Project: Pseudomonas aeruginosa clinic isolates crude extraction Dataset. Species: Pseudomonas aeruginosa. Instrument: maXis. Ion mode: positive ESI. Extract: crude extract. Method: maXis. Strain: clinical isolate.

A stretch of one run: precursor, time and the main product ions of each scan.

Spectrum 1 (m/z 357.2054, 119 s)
# m/z I(rel)
331.204 142
310.102 135
266.071 118
262.910 135
245.129 125
244.122 684
230.923 150
147.072 1000
130.087 126
130.045 377

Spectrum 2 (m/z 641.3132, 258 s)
# m/z I(rel)
596.229 118
461.168 99
414.170 111
413.171 301
386.178 131
385.181 368
266.106 361
245.124 133
230.153 339
229.149 1000

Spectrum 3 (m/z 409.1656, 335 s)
# m/z I(rel)
409.166 1000
370.872 295
357.217 254
352.862 265
350.866 232
339.213 681
332.855 187
321.201 616
274.133 202
273.134 175

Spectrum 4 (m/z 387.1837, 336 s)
# m/z I(rel)
339.207 91
334.122 109
331.120 342
296.187 80
275.060 213
232.072 80
231.071 116
227.044 78
176.013 105
175.011 1000

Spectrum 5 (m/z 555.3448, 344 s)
# m/z I(rel)
313.143 39
287.176 302
286.173 1000
271.181 191
270.178 839

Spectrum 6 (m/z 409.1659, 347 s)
# m/z I(rel)
409.165 1000
370.874 77
357.217 116
350.861 77
339.212 328
325.184 85
321.201 339
316.841 188
239.933 74
109.097 93

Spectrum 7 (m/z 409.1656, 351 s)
# m/z I(rel)
409.165 1000
372.878 125
370.873 189
357.225 112
352.863 160
339.210 599
334.851 115
321.201 221
223.922 153
120.039 145

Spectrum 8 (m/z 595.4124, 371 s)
# m/z I(rel)
326.162 39
314.202 123
300.214 40
299.212 192
298.210 1000
296.195 52
286.217 37
284.197 54

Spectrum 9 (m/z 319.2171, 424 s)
# m/z I(rel)
317.223 1000
316.221 100
260.901 112
227.102 111
209.076 145
205.916 114
176.064 125
175.057 178
129.059 107
82.001 115

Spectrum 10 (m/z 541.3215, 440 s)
# m/z I(rel)
541.322 1000
539.344 171
396.270 164
395.267 529
371.195 139
358.179 170
357.181 406
284.157 102
225.140 97
211.124 262

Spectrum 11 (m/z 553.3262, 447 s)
# m/z I(rel)
553.326 1000
536.321 200
535.318 416
438.214 96
437.212 161
411.198 191
407.267 323
383.197 231
313.090 297
260.160 127

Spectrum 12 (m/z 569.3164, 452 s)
# m/z I(rel)
569.316 1000
400.193 145
399.190 377
381.252 331
288.186 122
287.180 135
284.158 191
229.064 106
211.126 168
211.052 227

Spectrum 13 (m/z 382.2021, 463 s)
# m/z I(rel)
313.012 189
308.346 197
291.034 280
273.023 1000
255.119 365
251.036 433
208.062 205
146.036 189
142.999 195
129.053 184

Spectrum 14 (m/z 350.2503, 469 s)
# m/z I(rel)
332.223 101
331.206 164
313.261 106
313.197 425
295.189 156
239.232 151
231.135 515
223.044 471
114.024 182
112.025 1000

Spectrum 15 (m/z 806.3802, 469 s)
# m/z I(rel)
806.377 1000
700.730 93
656.451 92
534.993 100
416.196 124
415.198 188
393.343 102
353.261 89
302.274 105
229.172 91

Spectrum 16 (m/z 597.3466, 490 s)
# m/z I(rel)
597.346 1000
580.349 225
579.343 404
427.219 196
424.194 169
400.189 156
399.191 482
301.096 159
270.180 194
229.151 159

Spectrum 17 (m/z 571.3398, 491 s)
# m/z I(rel)
553.332 416
552.351 366
536.323 794
535.322 1000
296.196 323
286.173 699
284.155 608
270.178 400
266.149 504
175.058 375

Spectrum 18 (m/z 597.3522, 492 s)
# m/z I(rel)
597.351 990
580.346 446
579.345 1000
492.263 227
455.218 244
427.205 202
424.209 255
411.196 343
409.281 211
399.188 313

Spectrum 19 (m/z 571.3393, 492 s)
# m/z I(rel)
554.337 269
553.326 302
536.326 492
535.319 1000
314.201 220
288.187 193
286.173 457
284.154 222
270.178 412
266.149 563

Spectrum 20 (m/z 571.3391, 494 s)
# m/z I(rel)
571.332 170
569.327 182
537.331 156
536.322 390
535.318 1000
288.188 156
286.170 661
267.150 167
266.146 174
260.152 187

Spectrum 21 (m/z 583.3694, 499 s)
# m/z I(rel)
583.368 1000
581.355 67
564.353 75
563.349 101
437.313 443
386.219 78
385.209 292
287.178 80
286.173 89
239.155 233

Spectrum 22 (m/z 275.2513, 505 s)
# m/z I(rel)
231.109 164
221.102 183
206.101 205
202.084 175
187.087 161
177.895 164
176.059 268
175.057 1000
172.070 317
140.914 161

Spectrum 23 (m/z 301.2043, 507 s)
# m/z I(rel)
286.171 223
188.065 140
186.050 124
176.067 143
175.057 1000
174.046 254
173.075 274
154.063 147
146.054 154
103.073 187

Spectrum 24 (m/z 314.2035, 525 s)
# m/z I(rel)
314.203 1000
216.097 137
189.068 133
188.066 292
176.063 197
175.058 515
174.053 248
172.068 124
147.064 173
146.056 210

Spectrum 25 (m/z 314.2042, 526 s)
# m/z I(rel)
314.204 1000
216.098 142
189.075 205
188.066 429
186.050 170
176.059 299
175.057 898
174.052 331
159.063 160
146.056 317

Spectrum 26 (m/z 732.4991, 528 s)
# m/z I(rel)
620.717 125
618.321 115
591.522 113
591.485 177
589.472 313
588.721 113
574.477 498
573.474 1000
462.305 126
307.093 123

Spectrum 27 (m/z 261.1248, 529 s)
# m/z I(rel)
200.909 77
192.063 79
189.074 110
188.066 191
176.063 212
175.059 1000
162.059 91
159.062 190
72.914 97
48.918 82

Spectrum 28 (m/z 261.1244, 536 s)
# m/z I(rel)
261.125 231
189.075 155
188.065 315
176.060 450
175.057 1000
172.073 158
148.067 142
147.064 242
146.054 272
139.957 139

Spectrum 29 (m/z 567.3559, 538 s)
# m/z I(rel)
329.164 191
327.154 380
314.201 216
313.174 161
288.187 162
286.170 183
284.155 120
278.176 129
277.169 1000
226.944 252

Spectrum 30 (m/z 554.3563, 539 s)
# m/z I(rel)
554.359 1000
552.343 186
551.399 105
464.789 98
418.881 96
407.255 100
383.204 122
358.298 96
273.199 102
260.158 301

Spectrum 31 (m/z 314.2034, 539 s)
# m/z I(rel)
314.203 1000
301.083 191
216.097 128
188.065 340
186.049 254
176.061 308
175.056 432
174.047 365
146.056 283
95.086 145

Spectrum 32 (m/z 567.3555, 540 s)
# m/z I(rel)
532.351 182
329.168 241
327.150 634
313.176 162
287.178 146
286.172 381
278.171 215
277.170 1000
226.945 404
158.959 140

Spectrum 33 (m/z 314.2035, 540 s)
# m/z I(rel)
314.204 1000
202.077 212
189.072 176
188.065 270
186.052 437
176.063 194
175.057 869
174.913 137
174.048 164
146.057 219

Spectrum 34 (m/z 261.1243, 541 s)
# m/z I(rel)
261.126 150
189.076 202
188.067 206
186.853 103
176.063 177
176.035 109
175.058 1000
169.114 107
158.061 107
147.065 250

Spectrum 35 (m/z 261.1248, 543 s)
# m/z I(rel)
245.113 147
189.070 129
188.066 335
187.092 94
176.065 160
175.058 1000
159.061 114
158.132 92
147.066 151
146.058 181

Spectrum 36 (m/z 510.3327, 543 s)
# m/z I(rel)
510.336 1000
507.356 226
494.386 174
413.246 182
348.189 188
345.267 174
336.262 171
325.780 207
322.251 364
166.086 185

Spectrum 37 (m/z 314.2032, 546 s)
# m/z I(rel)
314.203 1000
216.092 166
189.069 161
188.064 570
186.049 238
176.064 222
175.058 724
174.050 406
147.060 155
146.056 295

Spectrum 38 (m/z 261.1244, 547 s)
# m/z I(rel)
261.123 168
248.122 164
233.765 129
214.122 139
200.104 135
188.061 321
176.064 129
175.057 1000
159.060 240
147.068 131

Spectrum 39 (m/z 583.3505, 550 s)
# m/z I(rel)
583.351 1000
437.245 77
415.162 83
292.186 63
288.191 119
286.169 148
284.150 66
278.187 58
253.064 60
195.093 64

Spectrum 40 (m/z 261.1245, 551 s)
# m/z I(rel)
226.206 203
189.071 327
188.066 257
186.054 181
176.060 389
175.058 1000
149.075 192
147.063 227
146.057 354
108.082 170

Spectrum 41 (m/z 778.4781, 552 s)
# m/z I(rel)
778.480 1000
584.179 152
516.072 180
515.079 180
464.080 240
440.031 148
439.210 157
439.042 182
422.031 305
421.028 471

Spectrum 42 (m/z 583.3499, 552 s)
# m/z I(rel)
583.347 1000
566.380 128
400.846 135
328.165 165
288.186 154
281.126 158
272.254 117
242.916 138
214.113 117
171.145 119

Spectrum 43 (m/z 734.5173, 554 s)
# m/z I(rel)
591.484 130
577.496 85
576.492 313
575.489 1000
510.415 109
509.410 94
264.237 75
263.229 70
224.098 66
184.068 116

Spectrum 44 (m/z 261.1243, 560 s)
# m/z I(rel)
261.123 98
188.061 95
176.063 140
175.058 1000
172.932 104
172.072 131
162.049 95
147.065 152
145.940 95
85.985 107

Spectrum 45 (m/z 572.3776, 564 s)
# m/z I(rel)
572.378 1000
512.357 331
400.242 195
288.185 255
286.168 215
280.184 247
279.183 351
266.131 334
249.123 166
248.119 373

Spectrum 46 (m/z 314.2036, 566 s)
# m/z I(rel)
314.203 1000
279.020 164
216.097 156
202.087 156
200.098 161
189.077 340
188.064 340
176.059 243
175.058 747
146.056 390

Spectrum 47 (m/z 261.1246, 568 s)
# m/z I(rel)
261.125 190
259.128 155
188.065 619
176.059 226
175.058 1000
154.877 139
147.064 153
146.059 164
136.991 148
118.069 299

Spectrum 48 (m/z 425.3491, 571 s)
# m/z I(rel)
425.350 1000
314.866 158
291.293 184
282.279 151
282.172 141
279.915 146
242.916 144
240.903 196
204.229 156
184.881 273

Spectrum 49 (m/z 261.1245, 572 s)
# m/z I(rel)
248.146 116
220.812 124
189.072 104
188.065 180
175.058 1000
174.051 168
166.992 116
146.057 124
122.092 108
121.081 161

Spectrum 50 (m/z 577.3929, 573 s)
# m/z I(rel)
577.393 1000
409.272 116
408.267 221
407.267 570
390.262 209
382.246 111
364.246 106
363.242 249
237.140 111
211.125 137

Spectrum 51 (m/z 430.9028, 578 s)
# m/z I(rel)
413.294 193
360.216 168
355.134 160
300.877 394
227.954 165
226.945 182
158.959 1000
147.170 176
132.043 165
112.848 198

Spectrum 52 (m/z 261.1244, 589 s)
# m/z I(rel)
261.126 276
240.010 115
188.066 372
177.069 113
176.062 329
175.123 117
175.059 1000
147.064 189
146.056 119
133.053 113

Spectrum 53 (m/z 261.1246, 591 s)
# m/z I(rel)
261.128 201
235.118 153
233.091 151
194.796 160
188.064 211
176.061 342
175.058 1000
159.067 153
148.066 311
147.063 344

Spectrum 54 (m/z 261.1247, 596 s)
# m/z I(rel)
261.128 149
248.121 259
242.798 142
233.110 140
189.071 135
188.064 238
176.064 193
175.058 1000
146.054 330
134.060 135

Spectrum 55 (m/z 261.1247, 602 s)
# m/z I(rel)
248.128 409
247.131 376
188.065 334
186.095 215
176.062 293
175.058 1000
159.065 537
148.064 182
138.027 182
116.142 212

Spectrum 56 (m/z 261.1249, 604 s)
# m/z I(rel)
261.124 235
258.136 199
246.108 166
190.080 223
188.133 146
188.062 205
176.061 245
175.061 1000
146.058 202
128.024 184

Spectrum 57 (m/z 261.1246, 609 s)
# m/z I(rel)
261.126 328
199.097 132
188.068 230
176.067 261
175.057 1000
147.061 149
146.058 126
120.042 143
115.052 155
91.054 132

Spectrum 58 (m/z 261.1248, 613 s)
# m/z I(rel)
261.128 325
247.041 171
200.095 145
187.057 142
176.062 246
175.058 1000
158.059 158
147.061 138
146.809 145
79.029 163

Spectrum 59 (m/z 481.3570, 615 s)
# m/z I(rel)
481.355 1000
460.438 128
383.441 101
330.139 122
315.167 101
313.171 460
264.208 106
263.191 510
235.252 122
97.090 99

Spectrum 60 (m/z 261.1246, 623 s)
# m/z I(rel)
261.124 209
247.120 160
202.078 96
188.065 239
176.062 188
175.058 1000
174.056 121
147.062 163
134.053 93
130.062 113

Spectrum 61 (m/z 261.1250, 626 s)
# m/z I(rel)
203.083 198
188.065 555
187.047 186
176.063 250
175.058 1000
174.080 224
162.090 180
146.055 270
104.046 209
88.873 206

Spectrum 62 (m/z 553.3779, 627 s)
# m/z I(rel)
553.377 194
315.171 55
314.176 214
313.173 1000
270.177 45
263.192 90

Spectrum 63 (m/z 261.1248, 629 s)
# m/z I(rel)
261.129 249
248.117 130
202.086 142
190.078 132
176.061 152
175.059 1000
157.085 132
146.061 146
99.040 144
74.055 128

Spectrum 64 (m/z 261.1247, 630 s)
# m/z I(rel)
261.125 266
247.115 163
245.122 135
189.067 120
184.068 152
176.061 313
175.058 1000
160.073 148
146.055 232
84.116 146

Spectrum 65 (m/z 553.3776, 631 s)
# m/z I(rel)
553.377 181
551.344 36
315.171 57
314.175 163
313.173 1000
263.191 105

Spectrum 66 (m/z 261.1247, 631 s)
# m/z I(rel)
261.125 493
246.041 178
201.101 157
191.798 198
189.072 145
175.059 1000
161.046 150
148.067 196
147.067 206
84.036 173

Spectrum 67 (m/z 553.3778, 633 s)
# m/z I(rel)
553.375 153
551.342 39
315.175 92
314.176 182
313.173 1000
312.163 37
263.192 92

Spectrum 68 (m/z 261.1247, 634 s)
# m/z I(rel)
261.127 467
248.122 229
246.108 216
188.069 272
175.058 1000
162.047 150
147.068 131
129.066 139
119.067 137
117.042 135

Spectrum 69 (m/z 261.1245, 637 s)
# m/z I(rel)
261.128 676
254.005 228
248.126 362
246.122 381
244.241 208
232.084 253
188.068 263
176.062 317
175.057 1000
146.816 215

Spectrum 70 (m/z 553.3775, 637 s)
# m/z I(rel)
553.376 167
315.168 56
314.176 171
313.173 1000
312.164 40
288.187 33
264.198 36
263.191 110
217.072 32
158.958 37

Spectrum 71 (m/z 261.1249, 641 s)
# m/z I(rel)
261.126 354
248.124 194
247.119 170
190.078 156
176.063 234
175.057 1000
169.005 199
148.055 156
126.991 203
118.058 156

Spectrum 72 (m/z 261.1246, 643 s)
# m/z I(rel)
261.125 444
259.144 352
248.124 286
188.065 235
176.058 616
175.059 1000
159.062 200
148.069 209
147.063 324
146.190 190

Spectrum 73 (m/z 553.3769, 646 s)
# m/z I(rel)
553.381 166
551.349 159
550.612 86
315.176 88
314.175 311
313.173 1000
296.191 116
286.174 132
270.179 72
263.192 92

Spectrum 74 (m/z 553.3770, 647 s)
# m/z I(rel)
553.375 307
551.346 130
315.165 145
314.176 202
313.173 1000
288.192 116
286.174 146
272.154 113
270.179 115
260.155 115

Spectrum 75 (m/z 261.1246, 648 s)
# m/z I(rel)
261.125 145
247.128 120
235.133 91
201.112 107
188.067 152
176.062 310
175.058 1000
159.062 156
154.877 88
133.050 149

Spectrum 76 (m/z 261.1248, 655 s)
# m/z I(rel)
261.124 745
259.208 160
210.199 164
189.072 400
188.065 307
176.063 181
175.058 1000
174.072 143
172.071 158
146.054 217

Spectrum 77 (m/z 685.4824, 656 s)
# m/z I(rel)
683.411 46
682.501 47
620.507 46
619.507 151
618.499 615
617.497 1000
514.960 44
361.263 53
305.238 57
242.916 46

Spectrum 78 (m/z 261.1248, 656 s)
# m/z I(rel)
249.140 134
245.109 123
189.069 218
188.064 312
177.066 140
175.057 1000
147.064 231
146.056 192
131.069 129
93.056 112

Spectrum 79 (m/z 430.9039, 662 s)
# m/z I(rel)
429.305 118
429.272 97
365.046 66
300.875 75
226.944 169
184.881 59
159.962 176
158.960 1000
113.913 79
109.944 71

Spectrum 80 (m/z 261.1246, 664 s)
# m/z I(rel)
261.124 467
258.136 114
248.126 112
196.002 107
189.071 154
175.059 1000
148.062 161
147.062 149
133.040 107
130.061 111

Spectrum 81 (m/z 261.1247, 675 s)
# m/z I(rel)
261.126 243
247.121 351
188.065 279
176.061 268
175.057 1000
166.950 171
162.050 287
158.950 251
154.105 191
109.928 188

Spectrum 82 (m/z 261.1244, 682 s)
# m/z I(rel)
261.122 260
248.126 380
244.105 153
188.066 213
186.087 150
175.128 178
175.057 1000
147.061 306
144.844 150
130.060 159

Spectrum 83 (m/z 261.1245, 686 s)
# m/z I(rel)
261.126 601
248.129 346
189.076 252
188.068 247
187.789 171
186.983 176
178.081 184
175.058 1000
147.057 197
71.979 184

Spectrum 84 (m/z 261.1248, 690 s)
# m/z I(rel)
261.125 249
256.958 148
247.122 307
206.093 191
189.072 249
178.115 156
176.065 188
175.058 1000
151.840 183
130.061 211

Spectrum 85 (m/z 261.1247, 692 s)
# m/z I(rel)
261.128 288
246.120 339
234.111 233
189.067 241
188.061 381
175.058 1000
174.143 233
159.842 233
147.059 370
119.141 226

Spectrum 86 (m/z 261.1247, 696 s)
# m/z I(rel)
261.123 561
247.126 204
246.116 158
201.160 202
187.051 168
177.066 263
176.063 258
175.058 1000
158.056 161
147.063 250

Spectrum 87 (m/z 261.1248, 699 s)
# m/z I(rel)
261.127 738
259.131 241
248.121 364
221.152 218
212.840 235
189.072 344
175.058 1000
172.073 245
159.068 225
146.054 231

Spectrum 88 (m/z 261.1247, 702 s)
# m/z I(rel)
261.126 415
253.029 186
246.110 218
188.063 247
175.059 1000
172.078 194
147.902 176
147.063 173
141.836 171
127.054 186

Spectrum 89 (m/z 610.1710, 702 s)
# m/z I(rel)
400.974 167
357.058 194
356.062 261
355.061 1000
299.055 225
285.001 154
281.045 125
266.990 167
239.089 210
221.077 272

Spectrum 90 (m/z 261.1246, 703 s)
# m/z I(rel)
261.124 482
246.113 218
245.116 356
189.073 215
175.059 1000
162.052 320
158.051 218
147.062 630
130.008 222
91.003 282

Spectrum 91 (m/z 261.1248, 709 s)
# m/z I(rel)
261.125 252
253.130 123
221.105 125
189.070 131
177.071 120
176.062 146
175.058 1000
174.907 133
148.108 127
147.187 161

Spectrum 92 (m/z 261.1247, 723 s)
# m/z I(rel)
261.124 576
259.272 160
248.119 300
245.112 168
219.090 182
189.072 273
188.065 168
175.058 1000
160.094 185
147.067 185

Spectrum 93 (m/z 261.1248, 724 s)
# m/z I(rel)
261.123 549
259.117 180
248.127 270
247.088 172
246.124 198
234.106 253
188.064 267
176.061 250
175.056 1000
108.075 174

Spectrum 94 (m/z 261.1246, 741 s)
# m/z I(rel)
261.125 745
188.054 251
176.061 529
175.059 1000
159.062 368
147.065 337
146.059 376
145.019 255
135.087 310
76.878 243

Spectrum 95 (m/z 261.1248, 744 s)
# m/z I(rel)
261.123 464
221.812 146
208.099 136
190.089 141
189.070 141
183.087 141
176.060 231
175.058 1000
147.070 146
146.053 139

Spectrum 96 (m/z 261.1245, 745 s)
# m/z I(rel)
261.126 975
255.293 373
245.108 639
210.000 386
193.078 437
189.070 418
184.076 373
175.056 1000
172.071 513
158.933 576

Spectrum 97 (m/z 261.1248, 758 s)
# m/z I(rel)
261.125 310
257.261 161
247.141 194
246.110 324
202.154 194
190.083 172
189.075 163
176.064 177
175.058 1000
147.071 180

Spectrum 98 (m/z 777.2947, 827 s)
# m/z I(rel)
463.077 556
441.036 170
439.039 179
424.036 182
423.031 399
422.031 695
421.030 1000
406.000 218
404.997 266
378.228 178
